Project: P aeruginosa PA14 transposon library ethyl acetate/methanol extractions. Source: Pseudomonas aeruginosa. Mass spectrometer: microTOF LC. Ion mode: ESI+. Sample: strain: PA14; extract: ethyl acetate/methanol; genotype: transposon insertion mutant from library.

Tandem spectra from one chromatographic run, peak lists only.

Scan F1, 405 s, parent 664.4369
Ion m/z: 166.0869 177.1155 222.1358 236.0656 239.1508 260.1634 292.1732 385.2351 406.3341 465.2470 551.3318 552.3384 595.3437 664.4326
abundance: 104 75 69 101 75 115 81 109 78 69 104 101 86 1000

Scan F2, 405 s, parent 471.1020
Ion m/z: 116.0536 128.1013 128.1519 172.1150 173.1174 175.0686 311.2957 312.3039 328.3172 368.3492 369.3551 394.3714 453.3491 469.4432
abundance: 324 89 99 1000 97 76 316 110 146 715 115 70 68 167

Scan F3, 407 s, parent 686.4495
Ion m/z: 158.0862 166.0869 199.0835 288.2056 289.2065 304.1364 311.2024 333.2011 344.3224 375.2053 529.4219 548.4506 577.4244 686.4520
abundance: 26 34 27 15 18 24 23 26 18 23 22 19 27 1000

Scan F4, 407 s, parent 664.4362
Ion m/z: 89.0614 111.0363 240.9779 244.1546 258.1744 283.0930 291.1609 302.1721 361.2256 613.3319 617.4431 620.3449 661.4485 664.4338
abundance: 77 36 37 40 50 37 44 49 41 40 47 47 64 1000

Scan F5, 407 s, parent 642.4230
Ion m/z: 111.0699 144.0738 188.0963 210.0867 213.1187 260.1549 283.2753 284.1772 286.1685 303.1479 370.3810 606.3902 627.3179 642.4236
abundance: 45 50 42 42 39 39 77 39 46 45 39 31 33 1000

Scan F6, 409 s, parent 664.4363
Ion m/z: 83.0840 106.0496 144.0816 170.1199 257.1413 280.1516 288.1995 323.1786 409.2049 467.1469 551.3060 597.7575 655.3556 664.4393
abundance: 29 26 37 29 22 22 39 40 27 24 23 30 32 1000

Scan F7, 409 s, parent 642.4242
Ion m/z: 89.0555 127.1510 144.0740 145.0779 172.1127 260.1699 261.1328 282.1502 283.2541 288.1931 471.1921 490.2395 511.7385 642.4264
abundance: 33 24 41 33 19 30 28 22 21 25 21 41 36 1000

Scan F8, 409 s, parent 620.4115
Ion m/z: 71.0893 149.0510 186.0478 244.1250 245.1119 260.1607 286.1903 331.1452 458.3578 479.2327 513.4269 577.3177 617.4786 620.4147
abundance: 32 28 32 25 22 29 23 22 25 25 23 23 25 1000

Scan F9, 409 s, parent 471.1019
Ion m/z: 102.0899 116.0514 172.1141 173.1160 232.1065 288.0350 311.2931 312.2897 328.3114 329.3219 368.3521 369.3522 468.4406 471.0993
abundance: 71 209 1000 163 65 82 230 84 117 73 540 171 216 98

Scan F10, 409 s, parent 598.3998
Ion m/z: 89.0526 133.0836 159.0575 175.1026 195.1284 261.1636 270.1813 312.1976 314.2122 322.0796 370.2587 376.2558 596.2994 598.3992
abundance: 113 102 196 140 102 86 118 94 126 86 81 91 124 1000

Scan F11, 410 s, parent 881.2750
Ion m/z: 116.0534 172.1142 173.1188 286.0359 471.1034 472.1021 473.1007 474.1030 475.0887 635.1014
abundance: 80 428 23 76 1000 275 555 174 52 22

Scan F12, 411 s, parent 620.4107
Ion m/z: 89.0614 144.0815 160.0800 257.2001 272.9542 348.1297 375.2671 419.2323 435.1462 480.2422 557.3986 596.3242 611.6127 620.4136
abundance: 19 29 20 20 18 20 21 21 19 22 18 19 22 1000

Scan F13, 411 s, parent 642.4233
Ion m/z: 97.0968 166.0919 251.1157 255.2333 260.1652 286.1768 292.2061 303.1369 392.2731 430.8488 441.3643 531.3450 613.3163 642.4266
abundance: 42 56 38 32 79 67 29 31 32 35 33 30 36 1000

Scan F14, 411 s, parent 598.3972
Ion m/z: 164.1132 175.0614 177.1112 186.0539 270.1916 314.2166 315.2039 475.2545 479.2509 492.1887 538.4062 555.2487 596.2888 598.3977
abundance: 19 54 17 20 82 21 29 23 19 22 18 20 93 1000

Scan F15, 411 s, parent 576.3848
Ion m/z: 139.0686 189.0768 288.1892 289.1957 298.1745 304.2014 314.2120 316.2122 373.9594 524.1554 525.2797 538.3536 573.4001 576.3809
abundance: 44 56 100 47 47 53 44 65 70 54 51 47 51 1000

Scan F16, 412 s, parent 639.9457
Ion m/z: 199.1015 208.1327 226.9593 244.1347 280.1194 286.1686 288.2043 362.2198 379.2908 413.2763 463.2696 484.2174 607.8981 611.3132
abundance: 763 631 737 553 658 790 737 631 763 869 579 710 1000 790

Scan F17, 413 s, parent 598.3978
Ion m/z: 124.0793 133.0837 144.0741 270.1813 286.1754 288.1968 297.7459 314.2080 382.1022 497.2756 539.4726 563.3498 596.2922 598.4000
abundance: 14 13 16 22 25 19 13 28 13 22 13 21 112 1000

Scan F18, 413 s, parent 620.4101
Ion m/z: 89.0588 166.0873 177.1159 227.1230 240.9520 243.1204 257.1416 288.1880 340.2312 341.2313 578.4982 599.3800 601.0822 620.4146
abundance: 34 39 32 33 22 29 22 30 23 24 24 27 23 1000

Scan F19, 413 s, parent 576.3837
Ion m/z: 186.0567 188.1230 189.0771 232.1553 271.1779 285.9535 286.1691 287.1728 288.1961 289.0987 338.2120 423.2887 439.2519 576.3870
abundance: 14 16 14 15 15 19 29 15 25 16 18 15 15 1000

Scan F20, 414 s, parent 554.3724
Ion m/z: 175.0943 215.1245 283.1794 286.1799 340.3187 344.3705 439.3855 451.2896 457.3217 470.6670 510.1254 551.3737 552.6464 554.3694
abundance: 24 21 24 39 42 28 23 22 24 24 21 31 37 1000

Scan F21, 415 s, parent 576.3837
Ion m/z: 85.0945 116.0141 177.1157 232.9035 243.9755 302.1834 303.1371 377.2208 534.3616 537.3015 543.2834 551.6351 573.3931 576.3861
abundance: 12 36 10 10 16 12 11 10 11 13 10 13 12 1000

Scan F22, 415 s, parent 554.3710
Ion m/z: 89.0590 176.0654 211.1414 270.1917 283.2755 332.1550 340.1367 340.3181 353.2027 534.4058 540.3901 546.2440 551.6472 554.3712
abundance: 59 22 20 25 25 26 26 24 21 22 31 26 31 1000

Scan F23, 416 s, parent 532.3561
Ion m/z: 147.1196 217.1013 229.1541 247.1418 309.1819 329.2340 347.2503 399.2602 529.4539 532.3546
abundance: 44 28 47 30 35 32 37 35 18 1000

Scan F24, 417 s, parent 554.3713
Ion m/z: 89.0611 95.0846 130.0199 162.0532 198.0835 207.2043 287.1605 316.1233 375.2041 377.2193 535.5225 551.6290 552.3048 554.3712
abundance: 17 11 13 12 13 14 13 12 12 14 12 50 19 1000

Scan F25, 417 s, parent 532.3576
Ion m/z: 133.0830 177.1150 187.0656 188.0695 221.1292 275.1692 277.6914 287.2685 319.2589 419.1917 470.3465 510.8428 529.3909 532.3546
abundance: 35 22 20 24 34 32 30 19 25 22 29 28 28 1000

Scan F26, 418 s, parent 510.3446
Ion m/z: 89.0611 209.1632 215.1794 236.1727 261.1729 263.1647 268.1723 292.1179 294.1587 333.1768 343.1809 411.3722 468.3856 510.3417
abundance: 124 127 99 85 102 99 99 85 92 88 85 85 88 1000

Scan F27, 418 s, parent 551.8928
Ion m/z: 133.0830 159.0649 221.1387 272.2025 288.1912 296.1846 298.3432 313.1836 340.3117 354.1963 375.0930 473.3372 511.3760 543.7568
abundance: 633 673 592 898 551 755 1000 694 735 612 775 918 592 571

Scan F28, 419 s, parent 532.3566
Ion m/z: 85.1001 166.0865 170.1360 183.2150 205.1908 253.2000 272.1957 274.1447 359.2648 391.1870 405.2032 450.5430 513.4106 532.3578
abundance: 26 29 19 20 27 19 20 19 21 19 18 24 26 1000

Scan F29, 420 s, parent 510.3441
Ion m/z: 89.0010 133.0904 168.1630 195.1811 262.1319 311.2960 341.1119 464.3389 467.3656 468.3858 495.3741 499.3543 507.2942 510.3434
abundance: 83 59 59 72 56 53 59 56 59 53 53 67 80 1000

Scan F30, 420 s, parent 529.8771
Ion m/z: 95.0847 149.0582 153.1244 175.0597 229.1437 270.2013 281.1009 289.0648 317.2350 402.2319 420.3673 510.2669 525.2927 527.4105
abundance: 842 763 1000 658 579 684 684 737 763 631 605 631 816 605

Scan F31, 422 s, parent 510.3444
Ion m/z: 244.1745 286.0714 286.2008 288.1992 294.2142 311.3035 381.2172 410.4044 445.3637 481.2342 507.3418 508.2544 508.3667 510.3431
abundance: 31 34 36 47 48 59 42 31 33 47 36 54 34 1000

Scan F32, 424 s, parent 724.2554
Ion m/z: 349.0610 359.0543 415.1096 627.1654 667.1987 668.2100 669.1983 683.2339 684.2376 685.2387 685.4395 686.2377 686.4415 687.4357
abundance: 29 42 34 35 50 24 34 457 219 224 1000 71 341 27

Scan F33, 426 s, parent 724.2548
Ion m/z: 359.0493 399.0724 415.1083 495.2721 664.4622 667.2161 683.2327 684.2325 685.2313 685.4377 686.2320 686.4424 687.2342
abundance: 26 22 26 25 21 56 358 154 95 1000 39 413 23

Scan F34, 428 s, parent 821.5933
Ion m/z: 89.0616 158.9612 160.0722 162.1229 177.1159 189.0946 217.1204 366.3568 439.2652 488.3366 489.3372 497.3646 685.4348 821.5938
abundance: 47 57 44 42 39 41 58 57 36 94 38 53 179 1000

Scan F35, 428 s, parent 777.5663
Ion m/z: 108.0810 181.1853 260.1599 261.0506 299.2105 366.9549 444.3005 444.8133 445.3109 765.1293 777.5703
abundance: 44 44 30 28 42 45 91 27 37 24 1000

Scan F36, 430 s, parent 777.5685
Ion m/z: 116.1031 118.0826 262.0703 286.1896 439.1969 551.3046 777.5674
abundance: 30 38 35 32 30 36 1000

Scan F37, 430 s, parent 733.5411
Ion m/z: 393.3336 551.2747 688.4390 689.4323 730.9943 731.8217 733.5446
abundance: 16 20 58 30 17 31 1000

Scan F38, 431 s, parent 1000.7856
Ion m/z: 340.3950 342.2511 439.2030 495.2617 496.2711 551.3259 552.3290 553.3196 607.3882 608.3918 609.3972 663.4478 664.4529 665.4564
abundance: 56 40 116 743 239 768 206 43 733 341 94 1000 475 75

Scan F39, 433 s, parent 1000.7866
Ion m/z: 439.2034 440.2087 495.2633 496.2637 497.2780 498.2574 551.3199 552.3292 607.3867 608.3865 609.4050 663.4471 664.4531 665.4760
abundance: 101 80 911 288 64 58 759 400 784 365 62 1000 366 57

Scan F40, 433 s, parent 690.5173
Ion m/z: 313.2734 551.5072 685.4316 686.4362 687.1484 687.4443 688.4366 690.5178
abundance: 65 42 56 555 27 1000 331 593

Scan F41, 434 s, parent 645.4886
Ion m/z: 312.1802 457.4690 645.4861
abundance: 41 48 1000

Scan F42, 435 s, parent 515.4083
Ion m/z: 115.0203 133.0315 172.0701 513.4096
abundance: 101 68 77 1000

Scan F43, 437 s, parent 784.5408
Ion m/z: 119.1169 122.0971 123.0957 124.0868 125.1034 439.2060 495.2589 551.3290 587.2988 608.3845 663.4601
abundance: 36 1000 105 125 39 70 45 25 29 29 24

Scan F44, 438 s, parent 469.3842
Ion m/z: 179.1831 191.1246 217.0450 311.2962 312.2944 328.3138 368.3586 369.3629 403.2824 431.3389 466.4583 469.3813
abundance: 58 67 58 256 91 47 154 29 49 78 45 1000

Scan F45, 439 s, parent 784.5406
Ion m/z: 122.0960 123.0943 124.0830 219.1631 286.1796 452.8070 495.2666 592.5018 600.1755 607.4047 608.4017 609.3768 613.5695 663.4577
abundance: 1000 235 75 37 33 30 131 25 27 54 48 35 28 33

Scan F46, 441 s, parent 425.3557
Ion m/z: 255.1518 257.2638 290.0092 302.2830 314.2007 391.2512 393.2711 407.2930 408.2986 423.3232
abundance: 61 46 56 63 83 46 61 93 100 1000

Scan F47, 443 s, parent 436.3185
Ion m/z: 312.2816 351.2033 364.2105 365.2574 393.3200 420.3014 421.3082 436.3234
abundance: 56 72 53 56 53 65 46 1000

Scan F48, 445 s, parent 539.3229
Ion m/z: 123.0870 198.0953 243.1297 288.1883 386.1488 441.2150 442.2132 484.2591 497.2763 498.2844 499.2761 536.5439 537.4004 539.3259
abundance: 31 28 28 38 28 183 32 29 1000 182 32 27 89 93

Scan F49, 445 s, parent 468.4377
Ion m/z: 85.0616 102.0897 111.1169 123.1153 172.0121 311.2870 313.2859 328.3230 368.3508 369.3447 370.3513 464.3674 465.3604 468.4323
abundance: 50 104 45 43 48 528 47 156 1000 221 45 45 65 233

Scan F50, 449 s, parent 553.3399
Ion m/z: 123.0876 258.1551 260.1651 298.3463 299.3394 375.2933 441.2182 442.2283 497.2789 498.2809 499.2803 513.4075 550.6290 551.6447
abundance: 66 96 169 88 62 56 71 60 1000 234 101 64 474 174

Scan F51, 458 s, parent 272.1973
Ion m/z: 131.0694 146.0472 159.0659 172.0738 173.0750 175.0637 175.9728 184.0742 186.0594 212.0970 214.1162 256.1412 270.1823 272.2010
abundance: 114 169 309 525 127 89 93 220 318 127 102 114 458 1000

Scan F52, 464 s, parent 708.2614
Ion m/z: 299.0276 317.0335 319.0285 333.0613 383.0787 433.1131 435.1111 651.2059 667.2366 668.2401 669.2314 670.2279 671.2104 685.2424
abundance: 83 63 73 113 103 62 68 133 1000 392 510 112 70 116

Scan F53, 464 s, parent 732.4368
Ion m/z: 240.1469 242.1463 258.1482 260.1676 286.1766 426.1813 452.2016 470.2042 518.2001 526.2686 527.2632 528.2704 676.3811 732.4384
abundance: 69 65 125 62 105 66 117 82 69 418 236 81 190 1000
